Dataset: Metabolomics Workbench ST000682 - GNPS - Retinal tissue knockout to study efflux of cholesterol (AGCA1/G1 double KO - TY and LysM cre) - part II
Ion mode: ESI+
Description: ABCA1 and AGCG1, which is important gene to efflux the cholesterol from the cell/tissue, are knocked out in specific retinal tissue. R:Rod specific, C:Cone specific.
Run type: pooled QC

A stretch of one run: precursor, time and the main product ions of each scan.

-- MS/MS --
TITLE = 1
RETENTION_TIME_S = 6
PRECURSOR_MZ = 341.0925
m/z (Th)     Abund (%)
=========================
251.0461     4
279.0964     4
301.1418     100
327.0739     8
327.2545     5
337.1387     5
337.2110     24
341.0937     23

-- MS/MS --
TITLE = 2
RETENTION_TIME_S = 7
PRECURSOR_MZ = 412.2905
m/z (Th)     Abund (%)
=========================
59.0526      23
59.0616      5
87.0447      5
117.0908     7
131.0699     5
175.1302     23
203.1279     8
233.1711     8
265.0602     5
279.1052     7
291.2175     4
301.1423     100
309.2247     18
327.0714     11
337.0896     18
337.1609     8
337.2205     68
341.0962     49
341.1703     14
341.2166     10
354.1917     11
354.2473     38
354.2823     13
354.2983     10
354.3830     5
395.2638     28
395.2798     9
412.2877     44

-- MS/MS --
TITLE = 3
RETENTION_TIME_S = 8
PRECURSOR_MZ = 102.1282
m/z (Th)     Abund (%)
=========================
60.0439      100
60.0794      41

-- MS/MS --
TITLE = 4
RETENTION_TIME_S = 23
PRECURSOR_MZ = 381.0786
m/z (Th)     Abund (%)
=========================
136.9388     22
138.9384     100
202.9722     8
204.9312     11
204.9705     13
212.9737     33
218.9431     59
218.9913     7
220.9424     57
220.9952     11
283.0183     8
283.0490     9
283.0915     19
294.8747     68
294.9044     8
294.9252     7
294.9807     22
295.0114     68
295.0993     42
295.1463     11
295.1646     16
299.0070     50
302.9197     7
302.9410     32
302.9592     9
303.0367     7
303.1193     49
303.1553     11

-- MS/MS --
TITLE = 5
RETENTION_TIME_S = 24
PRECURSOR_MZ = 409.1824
m/z (Th)     Abund (%)
=========================
112.8959     5
114.8925     12
136.9395     11
138.9386     5
212.8701     10
212.9716     18
218.9426     8
220.9395     5
234.9152     6
236.9186     2
283.0948     4
294.8748     8
294.9341     2
295.0145     10
295.0919     4
299.0077     11
302.9464     6
303.1127     8
308.8514     4
310.8486     21
310.9473     9
311.1231     3
380.9943     2
381.0807     24
381.1337     4
381.1662     8
381.2055     3
409.1826     100

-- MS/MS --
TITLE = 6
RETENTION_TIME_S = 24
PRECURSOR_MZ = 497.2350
m/z (Th)     Abund (%)
=========================
136.9400     38
218.9420     31
234.9168     31
300.9472     9
316.9197     36
327.1503     5
332.8942     7
398.9227     11
429.2184     100
486.8597     10
497.2362     45

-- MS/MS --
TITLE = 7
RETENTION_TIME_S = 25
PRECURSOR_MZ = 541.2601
m/z (Th)     Abund (%)
=========================
136.9385     14
138.9376     13
176.8762     4
218.9431     25
220.9404     8
234.9166     34
236.9168     32
279.0389     3
300.9406     6
316.9214     34
318.8749     3
318.9217     27
332.8957     11
334.8925     22
398.9128     4
398.9324     4
399.1780     3
414.8970     7
416.8969     20
429.2189     49
486.8584     6
486.8798     3
496.9038     15
497.1662     3
497.2346     49
497.2807     4
514.8698     25
541.2612     100

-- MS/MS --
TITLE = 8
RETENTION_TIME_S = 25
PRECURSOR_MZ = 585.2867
m/z (Th)     Abund (%)
=========================
136.9397     18
218.9432     21
234.9168     13
236.9144     6
268.8305     9
284.9716     5
292.8760     19
300.9443     29
308.8563     8
310.8479     10
316.9197     24
318.9142     9
332.8903     7
334.8930     8
382.9445     11
398.9277     9
416.8799     6
429.2161     23
464.7763     18
464.9523     15
480.9271     6
496.9052     5
497.2326     18
514.8698     12
541.2623     85
562.7679     17
562.9307     31
585.2852     100

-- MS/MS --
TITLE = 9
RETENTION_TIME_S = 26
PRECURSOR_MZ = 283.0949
m/z (Th)     Abund (%)
=========================
69.0311      1
114.9647     7
119.0500     6
119.0824     1
135.0776     10
136.0862     6
136.9403     5
137.0922     6
152.0786     1
153.0855     4
171.0217     1
209.0514     6
209.0622     1
266.1502     1
283.0965     100

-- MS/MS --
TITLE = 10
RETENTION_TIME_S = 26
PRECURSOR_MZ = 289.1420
m/z (Th)     Abund (%)
=========================
114.8934     2
136.9417     3
138.9394     3
202.9676     15
267.1931     3
283.0296     4
283.0931     30
283.1336     23
284.9689     11
285.0797     4
285.1072     52
285.1396     5
285.1758     2
289.1396     100

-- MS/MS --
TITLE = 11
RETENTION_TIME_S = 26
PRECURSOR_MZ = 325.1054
m/z (Th)     Abund (%)
=========================
218.9413     5
220.9383     5
226.9886     6
289.1383     9
301.1394     11
319.0943     100
325.1079     11

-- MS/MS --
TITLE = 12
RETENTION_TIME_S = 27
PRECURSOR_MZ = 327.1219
m/z (Th)     Abund (%)
=========================
220.9426     6
226.9874     9
289.1437     4
301.1397     9
318.9163     5
319.0942     100
325.1094     15
325.1457     25
325.2513     5

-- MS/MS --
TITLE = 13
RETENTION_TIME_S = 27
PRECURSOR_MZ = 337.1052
m/z (Th)     Abund (%)
=========================
59.0632      6
136.9410     11
138.9383     21
176.8725     11
192.9029     4
226.9912     3
234.9176     10
236.9145     30
238.9112     3
239.0711     3
253.1092     4
255.0984     7
290.8827     4
301.1393     5
319.0961     45
325.1043     6
325.1383     13
325.1715     4
325.2397     6
327.0838     4
327.1176     33
327.1554     7
334.8909     7
335.0906     6
335.1156     3
335.1339     7
335.1612     7
337.1018     100

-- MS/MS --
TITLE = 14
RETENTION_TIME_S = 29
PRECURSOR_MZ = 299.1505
m/z (Th)     Abund (%)
=========================
69.0350      6
111.0411     5
119.0837     6
129.0542     10
130.9366     12
133.0667     12
135.0795     86
136.0843     12
144.0534     5
147.0689     15
149.0237     20
150.0260     25
151.0269     31
159.0815     19
165.0772     8
186.9971     4
197.1159     4
197.1547     5
207.0956     6
211.1318     5
255.1001     10
255.1370     5
257.0606     25
257.1755     6
274.0885     13
274.1689     6
281.1361     100
282.1407     12

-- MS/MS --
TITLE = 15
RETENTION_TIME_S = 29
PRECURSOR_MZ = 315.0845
m/z (Th)     Abund (%)
=========================
59.0628      44
135.0794     24
136.0869     8
147.0672     8
149.0238     11
150.0255     11
151.0296     16
159.0779     10
165.0814     21
186.9987     9
255.1142     7
257.0567     28
257.1792     6
264.1566     4
274.1710     5
281.0825     6
281.0966     8
281.1141     14
281.1400     63
281.1758     14
281.2082     8
282.1390     9
298.1851     5
299.0852     6
299.1182     60
299.1665     21
299.2124     12
315.0857     100

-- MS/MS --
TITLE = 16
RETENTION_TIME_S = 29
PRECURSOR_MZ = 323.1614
m/z (Th)     Abund (%)
=========================
135.0811     10
160.9011     5
165.0757     5
186.9985     7
251.1020     4
255.1091     5
257.0557     13
274.1186     5
279.2306     5
281.1358     44
281.1652     7
281.2161     4
282.1463     5
298.1966     7
299.1148     53
299.1598     5
299.1805     4
315.0878     100
315.1605     31
315.2029     5
315.2436     6
323.1581     43

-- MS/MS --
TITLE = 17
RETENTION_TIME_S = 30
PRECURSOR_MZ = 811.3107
m/z (Th)     Abund (%)
=========================
425.1364     100
453.1693     12
811.3122     13

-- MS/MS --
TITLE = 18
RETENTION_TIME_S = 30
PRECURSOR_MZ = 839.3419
m/z (Th)     Abund (%)
=========================
425.1363     89
453.1671     100
839.3423     23

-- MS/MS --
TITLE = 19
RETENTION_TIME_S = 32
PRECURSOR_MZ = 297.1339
m/z (Th)     Abund (%)
=========================
133.0648     100
149.0229     42
150.0261     33
206.0878     6
221.1903     5
249.1842     17
253.1467     6
253.1791     4
267.0975     11
267.1263     19
267.1551     20
267.1946     16
279.1253     5
279.2318     7
280.1674     10

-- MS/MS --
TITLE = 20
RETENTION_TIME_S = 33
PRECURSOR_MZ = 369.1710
m/z (Th)     Abund (%)
=========================
105.0697     7
119.0862     4
133.0646     34
149.0218     29
150.0251     25
205.0798     4
206.0894     8
249.1880     15
253.1472     5
267.1069     13
267.1538     10
267.1919     7
279.1234     10
279.1903     6
279.2268     12
280.1623     12
280.2224     5
297.1052     11
297.1397     100
297.2112     42
352.2416     8
369.1697     92

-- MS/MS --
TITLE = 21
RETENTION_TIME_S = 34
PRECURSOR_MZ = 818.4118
m/z (Th)     Abund (%)
=========================
119.0858     15
135.0804     7
281.1380     7
387.1806     27
404.2071     18
415.2120     100
432.2386     60
818.4135     28

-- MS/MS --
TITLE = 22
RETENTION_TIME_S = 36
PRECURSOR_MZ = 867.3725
m/z (Th)     Abund (%)
=========================
437.1947     4
451.7308     6
453.1675     100
454.0591     14
454.2552     6
454.3958     22
454.7233     20
454.8837     16
455.0650     10
867.3730     35

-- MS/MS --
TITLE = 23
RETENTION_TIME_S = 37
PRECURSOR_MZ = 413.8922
m/z (Th)     Abund (%)
=========================
119.0852     17
133.0679     7
150.1143     9
156.0951     4
195.1219     4
199.1095     6
263.1347     8
277.2168     11
295.1220     14
301.2361     7
318.3023     100
397.2005     92

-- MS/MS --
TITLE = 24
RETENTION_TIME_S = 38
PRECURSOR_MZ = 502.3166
m/z (Th)     Abund (%)
=========================
88.1128      49
437.1964     2
473.2656     40
488.3044     9
502.3169     100

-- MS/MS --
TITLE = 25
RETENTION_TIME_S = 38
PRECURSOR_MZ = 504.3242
m/z (Th)     Abund (%)
=========================
88.1130      6
473.2633     18
502.3164     100
504.3217     15

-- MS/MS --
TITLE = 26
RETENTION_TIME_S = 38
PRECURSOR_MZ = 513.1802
m/z (Th)     Abund (%)
=========================
453.1558     4
471.1683     6
473.2627     16
502.3159     100
504.3208     18
513.1792     49

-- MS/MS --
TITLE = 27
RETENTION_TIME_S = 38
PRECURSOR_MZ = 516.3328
m/z (Th)     Abund (%)
=========================
102.1284     94
277.0776     4
415.2160     4
453.1610     9
471.1695     13
473.2670     18
502.3180     100
504.3172     17
513.1794     97
516.3303     89

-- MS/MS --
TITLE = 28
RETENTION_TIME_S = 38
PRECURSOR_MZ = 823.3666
m/z (Th)     Abund (%)
=========================
409.1621     9
437.1930     100
502.3154     15
513.1781     15
516.3286     22
823.3782     33

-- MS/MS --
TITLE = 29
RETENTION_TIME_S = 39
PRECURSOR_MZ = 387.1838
m/z (Th)     Abund (%)
=========================
105.0700     29
121.0645     7
149.0593     46
175.0146     39
231.0772     6
275.0661     10
315.1224     11
331.1301     100

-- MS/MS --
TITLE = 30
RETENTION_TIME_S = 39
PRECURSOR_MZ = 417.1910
m/z (Th)     Abund (%)
=========================
119.0858     100
120.0888     70
121.0923     20
135.0803     11
136.0831     8
175.0152     6
331.1310     23
387.1917     30

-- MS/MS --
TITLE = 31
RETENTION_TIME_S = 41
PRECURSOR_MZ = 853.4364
m/z (Th)     Abund (%)
=========================
437.1931     69
438.1972     100
439.2005     68
453.1677     7

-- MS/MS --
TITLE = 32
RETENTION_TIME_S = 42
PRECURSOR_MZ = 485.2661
m/z (Th)     Abund (%)
=========================
71.0615      52
133.0645     23
135.0801     48
147.0641     9
149.0248     10
150.0251     15
151.0286     14
263.1260     6
271.1549     5
271.2324     5
281.1389     100
281.2581     10
485.2635     49

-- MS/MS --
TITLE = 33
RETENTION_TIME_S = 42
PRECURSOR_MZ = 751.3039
m/z (Th)     Abund (%)
=========================
281.1390     6
337.1037     13
437.1934     100
485.1717     9
485.2666     10
751.3079     14

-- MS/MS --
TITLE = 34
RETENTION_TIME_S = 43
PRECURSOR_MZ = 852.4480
m/z (Th)     Abund (%)
=========================
437.1928     100
438.1972     91

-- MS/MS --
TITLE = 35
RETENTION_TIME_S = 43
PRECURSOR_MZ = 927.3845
m/z (Th)     Abund (%)
=========================
437.1953     73
438.1993     72
453.1630     6
513.1807     100
852.4023     14
867.3661     33
927.3854     56

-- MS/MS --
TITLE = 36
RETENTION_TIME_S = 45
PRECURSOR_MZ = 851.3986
m/z (Th)     Abund (%)
=========================
435.8077     4
437.1939     100
438.4000     5
438.8795     5
851.3994     58

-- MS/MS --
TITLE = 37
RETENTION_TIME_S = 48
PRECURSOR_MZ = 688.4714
m/z (Th)     Abund (%)
=========================
251.0592     5
274.2742     100
331.1326     11
337.0981     7
379.1079     8
387.1913     7
395.1017     15
433.1581     9
437.1920     43
451.1633     49
453.1596     22
471.1696     16
493.2088     48
510.2397     10
513.1817     81
688.4701     6

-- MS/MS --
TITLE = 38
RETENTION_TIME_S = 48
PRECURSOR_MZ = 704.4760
m/z (Th)     Abund (%)
=========================
212.2379     5
274.2738     100
290.2673     80
379.1075     5
387.1896     4
395.1011     9
415.2131     6
433.1551     4
437.1945     20
451.1627     25
453.1606     14
471.1718     9
493.2111     28
513.1801     41
688.4904     18

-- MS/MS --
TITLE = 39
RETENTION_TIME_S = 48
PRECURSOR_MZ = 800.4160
m/z (Th)     Abund (%)
=========================
119.0852     22
135.0801     5
274.2730     50
281.1391     8
290.2696     91
313.1190     8
369.1825     56
386.2071     38
415.2122     100
432.2361     30
437.1929     16
451.1660     14
453.1609     8
471.1702     6
493.2112     18
513.1790     29
688.4995     15
704.5022     12
800.4112     24

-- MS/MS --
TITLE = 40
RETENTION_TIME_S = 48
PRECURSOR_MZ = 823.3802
m/z (Th)     Abund (%)
=========================
290.2686     4
369.1843     8
409.1758     18
415.2114     13
437.1942     100
823.3826     56

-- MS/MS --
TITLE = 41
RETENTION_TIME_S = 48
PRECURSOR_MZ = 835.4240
m/z (Th)     Abund (%)
=========================
409.1751     18
421.2194     44
437.1941     100
823.3813     38
835.4211     28

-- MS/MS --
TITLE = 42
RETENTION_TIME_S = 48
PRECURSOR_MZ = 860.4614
m/z (Th)     Abund (%)
=========================
409.1754     9
415.2096     6
421.2195     100
429.2258     17
437.1942     72
439.2329     5
446.2509     21
823.3786     38
835.4220     44

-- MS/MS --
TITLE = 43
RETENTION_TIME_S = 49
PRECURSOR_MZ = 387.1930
m/z (Th)     Abund (%)
=========================
175.0153     18
230.2473     19
242.2477     29
275.0675     4
290.2695     100
313.1195     5
314.1230     22
331.1303     41
370.1868     34
387.1938     54

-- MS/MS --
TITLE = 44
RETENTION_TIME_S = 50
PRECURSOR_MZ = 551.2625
m/z (Th)     Abund (%)
=========================
59.0632      6
331.1317     14
377.0955     9
387.1940     10
393.0867     9
395.1032     19
433.1564     10
449.1460     28
451.1656     100
453.1696     20
507.2297     4
524.2590     14
551.2639     53

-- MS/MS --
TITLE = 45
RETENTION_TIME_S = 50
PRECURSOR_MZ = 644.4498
m/z (Th)     Abund (%)
=========================
230.2482     100
395.1045     4
449.1481     5
451.1652     23
453.1706     5
551.2652     18
644.4564     23

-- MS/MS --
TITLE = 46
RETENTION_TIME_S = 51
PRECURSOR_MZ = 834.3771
m/z (Th)     Abund (%)
=========================
230.2485     100
419.1841     13
420.1994     21
451.1631     14
551.2653     14
644.4561     25

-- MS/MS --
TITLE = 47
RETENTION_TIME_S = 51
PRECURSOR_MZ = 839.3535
m/z (Th)     Abund (%)
=========================
230.2487     67
419.1825     57
420.1989     99
423.1570     5
424.1658     8
425.1523     65
437.1947     17
438.1914     11
438.2166     7
449.1531     6
451.1628     22
453.1691     100
454.1755     10
455.1722     18
551.2676     23
644.4556     44
834.4055     34
834.4457     13
834.5673     4

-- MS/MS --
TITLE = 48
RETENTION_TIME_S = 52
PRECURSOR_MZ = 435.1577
m/z (Th)     Abund (%)
=========================
117.0692     2
119.0848     25
120.0879     12
121.0910     6
133.0644     6
134.0681     2
135.0793     9
136.0833     7
137.0846     2
157.1036     2
191.1832     2
199.1139     2
207.1013     3
227.0459     2
257.0529     5
263.1281     5
283.1494     3
284.1487     2
313.1200     39
321.1464     2
369.1834     26
369.2553     2
369.2891     3
397.2027     30
397.2447     7
418.2191     20
435.1613     100

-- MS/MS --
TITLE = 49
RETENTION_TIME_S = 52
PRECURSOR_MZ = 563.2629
m/z (Th)     Abund (%)
=========================
59.0630      27
313.1204     22
369.1842     17
371.2299     13
397.2011     25
415.2055     4
418.2168     22
435.1625     100
435.2439     4
454.1667     9
459.1753     14
497.3569     5
497.3771     10
514.1834     28
514.3158     36
514.3954     62
563.2659     82

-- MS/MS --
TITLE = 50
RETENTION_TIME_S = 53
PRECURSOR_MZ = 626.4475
m/z (Th)     Abund (%)
=========================
230.2479     100
313.1264     9
369.1804     5
371.2289     5
397.2021     14
418.2271     11
435.1643     37
459.1805     15
497.3656     7
514.1823     14
514.3165     15
514.3914     28
563.2662     90
563.3748     61
626.4390     29

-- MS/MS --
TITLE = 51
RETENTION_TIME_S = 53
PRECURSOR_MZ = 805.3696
m/z (Th)     Abund (%)
=========================
230.2473     10
391.1804     18
437.1938     100
563.2663     6
626.4415     8
805.3722     36
